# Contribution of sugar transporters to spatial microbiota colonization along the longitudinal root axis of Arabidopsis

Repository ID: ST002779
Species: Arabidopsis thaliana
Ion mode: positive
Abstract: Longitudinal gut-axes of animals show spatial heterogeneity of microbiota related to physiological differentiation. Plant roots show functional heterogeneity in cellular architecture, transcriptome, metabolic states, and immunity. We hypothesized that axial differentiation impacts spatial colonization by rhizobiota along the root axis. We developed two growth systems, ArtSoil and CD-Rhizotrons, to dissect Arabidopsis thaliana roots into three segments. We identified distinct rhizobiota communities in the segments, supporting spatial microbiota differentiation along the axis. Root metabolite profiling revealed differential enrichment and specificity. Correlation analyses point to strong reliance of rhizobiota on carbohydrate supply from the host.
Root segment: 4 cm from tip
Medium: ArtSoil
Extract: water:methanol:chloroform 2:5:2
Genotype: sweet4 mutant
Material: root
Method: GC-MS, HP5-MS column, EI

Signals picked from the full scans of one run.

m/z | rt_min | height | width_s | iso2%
250.9 | 22.15 | 2.5e3 | 3 | -
413.0 | 22.15 | 2.4e3 | 2 | -
461.0 | 22.15 | 2.4e3 | 2 | -
577.2 | 22.15 | 2.3e3 | 2 | -
340.0 | 22.15 | 2.2e3 | 2 | -
353.0 | 22.15 | 2.1e3 | 2 | -
458.9 | 22.15 | 1.6e3 | 2 | -
443.1 | 22.15 | 1.4e3 | 2 | -
225.0 | 22.15 | 1.3e3 | 3 | -
415.1 | 22.15 | 9.5e3 | 2 | -
401.0 | 22.15 | 9.2e3 | 2 | -
505.1 | 22.15 | 8.8e3 | 2 | 16
475.0 | 22.15 | 3.0e3 | 2 | -
489.1 | 22.15 | 2.6e3 | 2 | -
535.0 | 22.15 | 1.8e3 | 2 | -
384.9 | 22.15 | 1.6e3 | 2 | -
183.1 | 22.15 | 1.3e3 | 5 | -
189.0 | 22.17 | 2.8e3 | 4 | -
157.0 | 22.17 | 2.3e3 | 3 | -
319.1 | 22.17 | 1.9e3 | 2 | -
123.0 | 22.17 | 1.6e3 | 14 | -
243.1 | 22.18 | 2.9e3 | 2 | -
169.1 | 22.18 | 6.5e3 | 2 | 13
271.1 | 22.18 | 3.1e3 | 2 | 17
231.1 | 22.18 | 1.7e3 | 2 | -
315.1 | 22.18 | 5.0e3 | 2 | 20
230.0 | 22.18 | 2.8e3 | 2 | -
258.1 | 22.18 | 1.7e3 | 1 | -
259.0 | 22.18 | 1.5e3 | 3 | -
299.0 | 22.19 | 2.3e3 | 4 | -
97.0 | 22.19 | 4.3e3 | 76 | -
181.0 | 22.23 | 1.3e3 | 13 | -
467.5 | 22.31 | 1.3e3 | 2 | -
183.1 | 22.39 | 1.3e3 | 2 | -
315.1 | 22.40 | 2.6e3 | 2 | -
158.0 | 22.40 | 1.6e3 | 7 | -
361.1 | 22.42 | 1.3e3 | 3 | -
378.2 | 22.42 | 1.5e3 | 2 | -
455.3 | 22.53 | 1.4e3 | 2 | -
295.1 | 22.55 | 2.0e3 | 2 | -
134.0 | 22.67 | 6.6e3 | 2 | -
190.0 | 22.68 | 1.6e3 | 2 | -
243.1 | 22.74 | 2.6e3 | 2 | -
169.0 | 22.74 | 2.6e3 | 3 | -
204.1 | 22.74 | 2.5e3 | 5 | -
361.2 | 22.75 | 6.9e3 | 2 | 24
129.0 | 22.75 | 4.1e3 | 11 | -
264.0 | 22.75 | 3.1e3 | 2 | -
271.0 | 22.75 | 2.5e3 | 2 | -
219.0 | 22.75 | 2.2e3 | 4 | -
156.9 | 22.75 | 1.9e3 | 4 | -
218.0 | 22.75 | 4.6e3 | 3 | -
155.1 | 22.75 | 1.7e3 | 6 | -
155.0 | 22.76 | 1.7e3 | 4 | -
157.0 | 22.76 | 1.4e3 | 1 | -
130.0 | 22.76 | 2.5e3 | 4 | -
305.1 | 22.76 | 1.3e3 | 3 | -
232.0 | 22.85 | 1.5e3 | 3 | -
413.0 | 22.87 | 1.7e3 | 2 | -
265.0 | 22.87 | 5.8e3 | 3 | -
505.2 | 22.87 | 4.6e3 | 2 | -
205.0 | 22.87 | 4.0e3 | 3 | -
339.0 | 22.87 | 2.9e3 | 2 | -
403.0 | 22.87 | 2.3e3 | 3 | -
266.0 | 22.87 | 2.0e3 | 4 | -
353.0 | 22.87 | 1.5e3 | 2 | -
431.1 | 22.87 | 1.2e4 | 2 | 13
369.1 | 22.87 | 1.1e4 | 2 | 25
267.0 | 22.87 | 9.9e3 | 3 | -
415.0 | 22.87 | 5.7e3 | 2 | -
401.0 | 22.87 | 5.4e3 | 2 | -
279.0 | 22.87 | 3.3e3 | 2 | -
268.0 | 22.87 | 3.2e3 | 5 | -
145.0 | 22.87 | 3.1e3 | 2 | -
399.0 | 22.87 | 2.6e3 | 2 | -
206.0 | 22.87 | 2.4e3 | 3 | -
417.0 | 22.87 | 2.1e3 | 2 | 18
475.0 | 22.87 | 1.6e3 | 2 | -
325.0 | 22.88 | 4.2e3 | 3 | -
219.0 | 22.88 | 1.9e3 | 4 | -
489.0 | 22.88 | 1.7e3 | 2 | -
461.0 | 22.88 | 1.5e3 | 2 | -
280.1 | 22.88 | 2.2e3 | 2 | -
506.1 | 22.88 | 1.6e3 | 2 | -
67.0 | 22.89 | 2.1e3 | 3 | -
146.1 | 22.99 | 1.3e3 | 3 | -
297.1 | 23.05 | 1.1e4 | 2 | 18
158.1 | 23.10 | 1.3e3 | 4 | -
156.2 | 23.16 | 1.7e3 | 1 | -
157.9 | 23.17 | 1.5e3 | 9 | -
297.1 | 23.20 | 4.7e3 | 2 | -
232.0 | 23.21 | 1.9e3 | 2 | -
81.1 | 23.31 | 6.0e3 | 3 | -
120.0 | 23.31 | 3.1e3 | 3 | -
145.1 | 23.32 | 6.0e3 | 2 | -
105.0 | 23.32 | 5.1e3 | 3 | -
161.1 | 23.32 | 4.2e3 | 3 | -
93.0 | 23.32 | 4.2e3 | 3 | -
261.2 | 23.32 | 3.1e3 | 2 | -
213.1 | 23.32 | 2.9e3 | 2 | -
160.1 | 23.32 | 2.8e3 | 2 | -
179.0 | 23.32 | 2.6e3 | 86 | -
203.0 | 23.32 | 2.3e3 | 3 | -
175.1 | 23.32 | 2.3e3 | 3 | -
215.1 | 23.32 | 1.9e3 | 3 | -
122.0 | 23.32 | 1.6e3 | 3 | -
162.0 | 23.32 | 1.6e3 | 3 | -
139.0 | 23.32 | 1.5e3 | 3 | -
92.0 | 23.32 | 1.3e3 | 6 | -
382.4 | 23.32 | 1.2e4 | 2 | 13
121.1 | 23.32 | 5.7e3 | 3 | -
367.3 | 23.32 | 5.1e3 | 2 | -
472.4 | 23.32 | 4.8e3 | 2 | 18
109.1 | 23.32 | 4.6e3 | 3 | -
342.2 | 23.32 | 4.1e3 | 3 | -
189.0 | 23.32 | 2.7e3 | 4 | -
173.1 | 23.32 | 2.7e3 | 2 | -
457.4 | 23.32 | 1.7e3 | 2 | -
256.1 | 23.32 | 1.7e3 | 3 | -
245.1 | 23.32 | 1.3e3 | 2 | -
107.1 | 23.32 | 4.9e3 | 3 | -
130.0 | 23.32 | 3.8e3 | 3 | -
143.0 | 23.32 | 3.6e3 | 3 | -
123.0 | 23.32 | 3.1e3 | 3 | -
146.1 | 23.32 | 2.7e3 | 2 | -
157.0 | 23.32 | 2.4e3 | 4 | -
108.1 | 23.32 | 1.7e3 | 3 | -
229.1 | 23.32 | 1.6e3 | 2 | -
171.0 | 23.32 | 1.5e3 | 3 | -
180.0 | 23.32 | 1.5e3 | 3 | -
247.2 | 23.32 | 1.4e3 | 2 | -
273.1 | 23.32 | 1.3e3 | 2 | -
141.0 | 23.32 | 1.3e3 | 4 | -
95.1 | 23.33 | 6.9e3 | 3 | -
159.1 | 23.33 | 5.8e3 | 2 | -
259.1 | 23.33 | 2.5e3 | 2 | -
155.0 | 23.33 | 2.3e3 | 3 | -
169.0 | 23.33 | 2.1e3 | 3 | -
137.0 | 23.33 | 2.1e3 | 4 | -
201.0 | 23.33 | 1.4e3 | 3 | -
94.0 | 23.33 | 1.4e3 | 3 | -
289.2 | 23.33 | 1.3e3 | 2 | -
204.0 | 23.33 | 3.1e3 | 5 | -
361.2 | 23.33 | 2.9e3 | 2 | 23
233.1 | 23.33 | 2.4e3 | 3 | -
136.0 | 23.33 | 2.1e3 | 4 | -
199.0 | 23.33 | 1.5e3 | 3 | -
231.1 | 23.33 | 1.4e3 | 3 | -
232.1 | 23.33 | 4.4e3 | 2 | -
243.1 | 23.33 | 2.5e3 | 3 | -
257.1 | 23.34 | 5.7e3 | 2 | -
258.1 | 23.34 | 5.0e3 | 2 | -
271.0 | 23.34 | 1.6e3 | 3 | -
295.0 | 23.38 | 1.4e3 | 3 | -
239.1 | 23.40 | 2.5e3 | 5 | -
206.0 | 23.42 | 1.3e3 | 2 | -
94.0 | 23.51 | 1.4e3 | 3 | -
144.0 | 23.51 | 1.3e3 | 2 | -
95.1 | 23.51 | 5.6e3 | 3 | -
139.1 | 23.51 | 4.0e3 | 3 | -
143.0 | 23.51 | 3.8e3 | 2 | -
215.1 | 23.51 | 3.3e3 | 2 | -
351.3 | 23.51 | 3.2e3 | 2 | -
157.0 | 23.51 | 3.0e3 | 3 | -
158.0 | 23.51 | 2.6e3 | 4 | -
199.1 | 23.51 | 2.1e3 | 2 | -
175.1 | 23.51 | 2.0e3 | 3 | -
146.1 | 23.51 | 2.0e3 | 2 | -
185.0 | 23.51 | 1.7e3 | 3 | -
201.1 | 23.51 | 1.7e3 | 2 | -
166.9 | 23.51 | 1.6e3 | 1 | -
122.0 | 23.51 | 1.3e3 | 3 | -
81.0 | 23.51 | 9.6e3 | 2 | -
394.4 | 23.51 | 9.0e3 | 2 | 10
159.1 | 23.51 | 6.7e3 | 2 | -
145.1 | 23.51 | 6.7e3 | 2 | -
105.0 | 23.51 | 6.6e3 | 3 | -
107.1 | 23.51 | 5.7e3 | 2 | -
161.0 | 23.51 | 4.1e3 | 3 | -
213.1 | 23.51 | 3.8e3 | 3 | -
379.3 | 23.51 | 3.6e3 | 2 | 11
271.1 | 23.51 | 2.4e3 | 3 | -
169.1 | 23.51 | 1.8e3 | 3 | -
160.1 | 23.51 | 1.7e3 | 2 | -
344.1 | 23.51 | 1.7e3 | 4 | -
108.0 | 23.51 | 1.7e3 | 3 | -
187.0 | 23.51 | 1.7e3 | 2 | -
352.2 | 23.51 | 1.6e3 | 2 | -
241.1 | 23.51 | 1.5e3 | 2 | -
227.1 | 23.51 | 1.5e3 | 2 | -
216.1 | 23.51 | 1.4e3 | 2 | -
228.1 | 23.51 | 1.4e3 | 2 | -
295.1 | 23.51 | 1.4e3 | 3 | -
229.1 | 23.51 | 1.4e3 | 3 | -
91.1 | 23.52 | 5.1e3 | 3 | -
109.1 | 23.52 | 4.8e3 | 3 | -
93.0 | 23.52 | 4.4e3 | 3 | -
123.0 | 23.52 | 3.0e3 | 3 | -
173.1 | 23.52 | 3.0e3 | 2 | -
354.3 | 23.52 | 2.5e3 | 2 | -
211.1 | 23.52 | 2.3e3 | 3 | -
372.3 | 23.52 | 2.1e3 | 2 | 14
171.1 | 23.52 | 2.0e3 | 2 | -
92.0 | 23.52 | 1.4e3 | 3 | -
469.4 | 23.52 | 1.3e3 | 2 | 26
484.4 | 23.52 | 8.8e3 | 2 | 14
121.0 | 23.52 | 4.2e3 | 3 | -
130.0 | 23.52 | 3.5e3 | 3 | -
120.0 | 23.52 | 2.6e3 | 3 | -
137.0 | 23.52 | 2.3e3 | 3 | -
243.1 | 23.52 | 1.7e3 | 3 | -
155.0 | 23.52 | 2.0e3 | 3 | -
110.0 | 23.52 | 1.6e3 | 4 | -
330.1 | 23.52 | 1.4e3 | 4 | -
219.0 | 23.66 | 2.1e3 | 4 | -
217.1 | 23.67 | 1.2e4 | 3 | -
393.1 | 23.67 | 8.7e3 | 2 | 20
321.1 | 23.67 | 5.3e3 | 2 | 17
361.2 | 23.67 | 5.1e3 | 2 | 21
232.0 | 23.67 | 3.2e3 | 2 | -
169.1 | 23.67 | 2.8e3 | 2 | -
271.1 | 23.67 | 2.8e3 | 2 | -
450.2 | 23.67 | 4.9e3 | 2 | 23
218.0 | 23.67 | 3.9e3 | 3 | -
243.1 | 23.67 | 2.2e3 | 3 | -
103.9 | 23.67 | 1.5e3 | 29 | -
320.1 | 23.67 | 1.3e3 | 2 | -
205.0 | 23.69 | 3.2e3 | 5 | -
145.0 | 23.69 | 2.5e3 | 3 | -
417.0 | 23.69 | 1.7e3 | 3 | -
401.9 | 23.69 | 1.4e3 | 3 | -
415.0 | 23.69 | 4.3e3 | 2 | -
297.1 | 23.69 | 3.1e3 | 3 | -
279.0 | 23.69 | 2.3e3 | 3 | -
341.0 | 23.70 | 1.2e4 | 3 | -
296.1 | 23.70 | 4.6e3 | 2 | -
505.1 | 23.70 | 3.0e3 | 3 | 18
339.0 | 23.70 | 1.9e3 | 3 | -
399.0 | 23.70 | 1.6e3 | 3 | -
503.2 | 23.70 | 8.2e3 | 2 | -
369.1 | 23.70 | 7.7e3 | 2 | 24
431.1 | 23.70 | 6.7e3 | 2 | 13
324.9 | 23.70 | 3.0e3 | 3 | -
401.0 | 23.70 | 3.5e3 | 3 | -
284.0 | 23.70 | 2.0e3 | 5 | -
179.0 | 23.91 | 4.7e3 | 3 | -
195.0 | 23.91 | 4.2e3 | 5 | -
176.1 | 23.91 | 2.6e3 | 3 | -
122.1 | 23.91 | 6.4e3 | 2 | -
259.2 | 23.91 | 5.7e3 | 2 | -
94.1 | 23.91 | 4.9e3 | 3 | -
139.1 | 23.91 | 3.7e3 | 2 | -
89.0 | 23.91 | 3.1e3 | 3 | -
104.0 | 23.91 | 2.6e3 | 3 | -
154.0 | 23.91 | 2.2e3 | 4 | -
68.0 | 23.91 | 2.1e3 | 3 | -
284.1 | 23.91 | 2.1e3 | 4 | -
194.0 | 23.91 | 2.1e3 | 5 | -
230.1 | 23.91 | 1.6e3 | 3 | -
311.0 | 23.91 | 1.3e3 | 3 | -
67.1 | 23.92 | 1.2e4 | 2 | -
157.1 | 23.92 | 9.6e3 | 2 | -
134.1 | 23.92 | 9.3e3 | 2 | -
137.1 | 23.92 | 8.0e3 | 2 | -
201.1 | 23.92 | 7.6e3 | 2 | -
132.1 | 23.92 | 7.5e3 | 3 | -
199.1 | 23.92 | 7.4e3 | 2 | -
108.1 | 23.92 | 7.0e3 | 2 | -
158.1 | 23.92 | 6.9e3 | 2 | -
99.1 | 23.92 | 6.4e3 | 2 | -
144.0 | 23.92 | 6.4e3 | 2 | -
229.2 | 23.92 | 5.8e3 | 2 | -
174.1 | 23.92 | 5.8e3 | 2 | -
197.1 | 23.92 | 5.6e3 | 3 | -
354.3 | 23.92 | 5.4e3 | 2 | -
136.1 | 23.92 | 5.3e3 | 2 | -
227.1 | 23.92 | 4.9e3 | 2 | -
274.2 | 23.92 | 4.4e3 | 2 | -
205.1 | 23.92 | 4.3e3 | 3 | -
368.3 | 23.92 | 4.3e3 | 2 | -
156.0 | 23.92 | 4.3e3 | 3 | -
92.0 | 23.92 | 4.1e3 | 2 | -
200.1 | 23.92 | 3.6e3 | 2 | -
241.1 | 23.92 | 3.5e3 | 3 | -
172.1 | 23.92 | 3.4e3 | 2 | -
196.1 | 23.92 | 3.4e3 | 2 | -
116.1 | 23.92 | 3.3e3 | 3 | -
178.1 | 23.92 | 3.2e3 | 3 | -
204.1 | 23.92 | 3.0e3 | 3 | -
101.0 | 23.92 | 2.9e3 | 3 | -
80.0 | 23.92 | 2.9e3 | 4 | -
211.0 | 23.92 | 2.8e3 | 3 | -
190.1 | 23.92 | 2.6e3 | 3 | -
182.0 | 23.92 | 2.6e3 | 2 | -
61.0 | 23.92 | 2.5e3 | 3 | -
84.0 | 23.92 | 2.3e3 | 3 | -
98.0 | 23.92 | 2.3e3 | 3 | -
260.2 | 23.92 | 2.0e3 | 2 | -
168.0 | 23.92 | 1.9e3 | 2 | -
170.1 | 23.92 | 1.9e3 | 2 | -
353.3 | 23.92 | 1.9e3 | 2 | -
250.0 | 23.92 | 1.9e3 | 3 | -
248.2 | 23.92 | 1.8e3 | 3 | -
246.2 | 23.92 | 1.7e3 | 2 | -
370.3 | 23.92 | 1.7e3 | 2 | -
166.0 | 23.92 | 1.6e3 | 6 | -
242.1 | 23.92 | 1.5e3 | 2 | -
152.0 | 23.92 | 1.5e3 | 3 | -
285.1 | 23.92 | 1.4e3 | 3 | -
65.0 | 23.92 | 1.4e3 | 3 | -
184.0 | 23.92 | 1.3e3 | 3 | -
471.5 | 23.92 | 1.2e4 | 2 | 12
203.1 | 23.92 | 1.1e4 | 2 | -
146.1 | 23.92 | 1.1e4 | 2 | -
117.0 | 23.92 | 1.1e4 | 2 | -
155.1 | 23.92 | 1.0e4 | 2 | -
175.1 | 23.92 | 1.0e4 | 2 | -
215.2 | 23.92 | 1.0e4 | 2 | -
189.1 | 23.92 | 9.1e3 | 2 | -
329.2 | 23.92 | 8.2e3 | 3 | -
125.1 | 23.92 | 7.6e3 | 3 | -
171.1 | 23.92 | 7.0e3 | 2 | -
106.0 | 23.92 | 6.8e3 | 2 | -
185.1 | 23.92 | 6.8e3 | 2 | -
162.1 | 23.92 | 6.8e3 | 2 | -
303.3 | 23.92 | 6.6e3 | 2 | -
261.2 | 23.92 | 6.5e3 | 2 | -
187.1 | 23.92 | 6.2e3 | 2 | -
115.0 | 23.92 | 5.9e3 | 3 | -
214.1 | 23.92 | 5.6e3 | 2 | -
247.2 | 23.92 | 5.6e3 | 2 | -
273.2 | 23.92 | 4.6e3 | 2 | -
110.1 | 23.92 | 4.5e3 | 2 | -
302.2 | 23.92 | 4.5e3 | 2 | -
228.2 | 23.92 | 4.3e3 | 2 | -
82.0 | 23.92 | 4.3e3 | 3 | -
169.1 | 23.92 | 4.3e3 | 3 | -
231.2 | 23.92 | 4.0e3 | 2 | -
288.2 | 23.92 | 3.9e3 | 2 | -
235.2 | 23.92 | 3.9e3 | 2 | -
233.2 | 23.92 | 3.9e3 | 2 | -
141.1 | 23.92 | 3.6e3 | 3 | -
128.1 | 23.92 | 3.2e3 | 3 | -
183.1 | 23.92 | 3.0e3 | 3 | -
367.3 | 23.92 | 3.0e3 | 2 | -
395.4 | 23.92 | 2.7e3 | 3 | -
142.1 | 23.92 | 2.6e3 | 2 | -
301.2 | 23.92 | 2.4e3 | 2 | -
289.2 | 23.92 | 2.4e3 | 2 | -
345.2 | 23.92 | 2.2e3 | 3 | -
167.0 | 23.92 | 2.0e3 | 3 | -
485.5 | 23.92 | 2.0e3 | 2 | -
243.1 | 23.92 | 1.9e3 | 2 | -
339.2 | 23.92 | 1.8e3 | 2 | -
138.1 | 23.92 | 1.7e3 | 3 | -
344.1 | 23.92 | 1.7e3 | 3 | -
198.1 | 23.92 | 1.6e3 | 3 | -
313.0 | 23.92 | 1.4e3 | 7 | -
355.2 | 23.92 | 8.5e3 | 3 | -
245.2 | 23.92 | 5.7e3 | 2 | -
287.2 | 23.92 | 4.5e3 | 2 | -
118.1 | 23.92 | 4.4e3 | 3 | -
181.1 | 23.92 | 3.6e3 | 3 | -
234.2 | 23.92 | 3.4e3 | 2 | -
239.1 | 23.92 | 2.5e3 | 4 | -
186.1 | 23.92 | 2.4e3 | 2 | -
484.4 | 23.92 | 2.3e3 | 2 | -
188.1 | 23.92 | 2.3e3 | 2 | -
153.0 | 23.92 | 2.2e3 | 3 | -
212.1 | 23.92 | 1.4e3 | 2 | -
232.1 | 23.92 | 1.3e3 | 2 | -
180.0 | 23.93 | 1.4e3 | 3 | -
215.1 | 24.01 | 1.3e3 | 3 | -
158.0 | 24.27 | 1.7e3 | 9 | -
441.2 | 24.28 | 1.8e3 | 3 | -
285.0 | 24.33 | 1.4e3 | 2 | -
356.0 | 24.34 | 2.7e3 | 9 | -
221.1 | 24.35 | 8.5e3 | 9 | -
430.1 | 24.35 | 2.1e3 | 11 | -
295.1 | 24.35 | 3.2e3 | 7 | -
296.0 | 24.35 | 1.3e3 | 4 | -
429.1 | 24.36 | 4.4e3 | 9 | -
369.1 | 24.36 | 1.9e3 | 5 | -
503.1 | 24.37 | 1.4e3 | 9 | -
431.1 | 24.37 | 1.3e3 | 12 | -
222.0 | 24.38 | 2.6e3 | 7 | -
206.0 | 24.41 | 1.3e3 | 2 | -
156.1 | 24.57 | 1.7e3 | 1 | -
357.1 | 24.66 | 5.3e3 | 3 | 12
398.9 | 24.66 | 1.5e3 | 3 | -
339.0 | 24.66 | 1.3e3 | 3 | -
295.1 | 24.67 | 8.5e3 | 3 | 27
369.1 | 24.67 | 4.0e3 | 3 | -
415.0 | 24.67 | 2.7e3 | 3 | -
279.0 | 24.67 | 1.4e3 | 3 | -
431.1 | 24.67 | 4.2e3 | 3 | -
401.0 | 24.67 | 2.7e3 | 3 | -
324.9 | 24.67 | 2.1e3 | 5 | -
505.1 | 24.67 | 1.7e3 | 3 | 21
403.0 | 24.67 | 1.7e3 | 6 | -
